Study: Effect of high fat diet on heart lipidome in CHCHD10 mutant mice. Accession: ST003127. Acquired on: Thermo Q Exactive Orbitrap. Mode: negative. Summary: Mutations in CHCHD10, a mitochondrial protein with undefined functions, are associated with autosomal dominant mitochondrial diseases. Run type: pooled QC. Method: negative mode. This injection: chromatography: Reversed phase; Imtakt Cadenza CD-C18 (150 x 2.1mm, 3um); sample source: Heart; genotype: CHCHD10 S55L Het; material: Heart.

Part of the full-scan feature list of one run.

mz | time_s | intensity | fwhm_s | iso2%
828.577 | 1506 | 1.8e5 | 1 | -
744.555 | 1506 | 1.5e5 | 1 | -
762.509 | 1506 | 1.3e5 | 1 | -
609.558 | 1506 | 1.1e5 | 1 | -
834.530 | 1506 | 1.0e5 | 4 | -
788.522 | 1506 | 9.2e4 | 1 | -
857.676 | 1506 | 8.9e4 | 2 | -
831.659 | 1506 | 8.9e4 | 2 | -
766.540 | 1515 | 5.5e5 | 2 | 23
832.608 | 1515 | 4.3e5 | 2 | -
830.593 | 1515 | 4.2e5 | 2 | -
790.540 | 1515 | 3.9e5 | 2 | -
742.540 | 1515 | 3.9e5 | 2 | -
792.555 | 1515 | 2.6e5 | 2 | 22
774.545 | 1515 | 1.4e5 | 2 | -
744.555 | 1515 | 1.4e5 | 2 | -
746.514 | 1515 | 1.3e5 | 2 | -
804.577 | 1515 | 1.3e5 | 2 | -
609.558 | 1515 | 1.1e5 | 2 | -
856.607 | 1515 | 1.1e5 | 2 | -
855.596 | 1515 | 1.0e5 | 2 | -
750.545 | 1515 | 1.0e5 | 2 | -
878.594 | 1515 | 8.9e4 | 2 | -
887.565 | 1515 | 8.3e4 | 2 | -
886.555 | 1515 | 8.0e4 | 4 | -
244.036 | 1525 | 1.4e5 | 183 | -
396.147 | 1526 | 1.5e5 | 161 | -
492.109 | 1526 | 1.3e5 | 104 | -
271.055 | 1526 | 5.5e5 | 197 | -
410.162 | 1528 | 1.1e5 | 157 | -
494.106 | 1528 | 1.6e5 | 116 | -
496.103 | 1528 | 8.1e4 | 107 | -
885.551 | 1530 | 3.2e5 | 2 | 24
832.608 | 1530 | 3.2e5 | 2 | -
850.561 | 1530 | 3.1e5 | 2 | -
802.561 | 1530 | 2.7e5 | 2 | -
826.562 | 1530 | 2.0e5 | 2 | -
828.577 | 1530 | 1.4e5 | 2 | -
762.509 | 1530 | 1.1e5 | 2 | -
744.555 | 1530 | 1.0e5 | 2 | -
